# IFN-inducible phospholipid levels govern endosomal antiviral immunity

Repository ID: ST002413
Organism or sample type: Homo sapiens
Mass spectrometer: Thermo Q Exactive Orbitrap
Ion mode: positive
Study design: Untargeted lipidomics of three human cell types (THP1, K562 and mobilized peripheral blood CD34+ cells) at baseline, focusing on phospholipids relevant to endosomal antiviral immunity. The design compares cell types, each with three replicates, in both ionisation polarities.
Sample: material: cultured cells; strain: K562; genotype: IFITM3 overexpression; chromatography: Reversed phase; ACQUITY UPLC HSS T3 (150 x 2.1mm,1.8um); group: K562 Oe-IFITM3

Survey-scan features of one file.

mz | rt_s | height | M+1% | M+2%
576.4110 | 291 | 4.1e4 | 36 | -
524.3613 | 291 | 2.7e4 | 66 | -
1030.6887 | 291 | 1.1e4 | 61 | -
484.3847 | 292 | 5.7e4 | 23 | -
452.3220 | 292 | 1.2e4 | - | -
257.2670 | 292 | 6.3e3 | - | -
227.1643 | 292 | 6.2e3 | - | -
502.3483 | 293 | 3.7e4 | 66 | -
127.1281 | 293 | 9.6e3 | - | -
155.1006 | 293 | 6.4e3 | - | -
132.1434 | 293 | 2.4e4 | - | -
299.2582 | 293 | 1.1e4 | - | -
173.1174 | 293 | 8.0e3 | - | -
171.1016 | 293 | 6.1e3 | - | -
216.1597 | 293 | 5.9e3 | - | -
413.3245 | 293 | 5.6e3 | - | -
986.6623 | 295 | 2.1e4 | 55 | -
358.3428 | 295 | 1.5e4 | - | -
136.0216 | 295 | 6.4e3 | - | -
227.1754 | 295 | 6.2e3 | - | -
241.0495 | 295 | 5.6e3 | - | -
371.1628 | 295 | 4.8e4 | 23 | -
532.3848 | 295 | 4.6e4 | 30 | -
480.3352 | 295 | 4.3e4 | 62 | -
344.9847 | 295 | 9.0e3 | - | -
223.1541 | 295 | 7.4e3 | - | -
183.1018 | 295 | 7.1e3 | - | -
151.0867 | 295 | 6.9e3 | - | -
164.1435 | 295 | 6.0e3 | - | -
301.1412 | 297 | 6.6e4 | 19 | -
898.6097 | 297 | 6.4e4 | - | -
191.0704 | 297 | 6.0e4 | 13 | -
942.6359 | 297 | 3.8e4 | 51 | 17
132.1419 | 297 | 3.2e4 | - | -
268.2635 | 297 | 2.3e4 | - | -
167.0341 | 297 | 1.7e4 | - | -
223.0966 | 297 | 1.6e4 | - | -
366.2642 | 297 | 1.6e4 | - | -
443.3052 | 297 | 1.1e4 | - | -
204.9399 | 297 | 7.9e3 | - | -
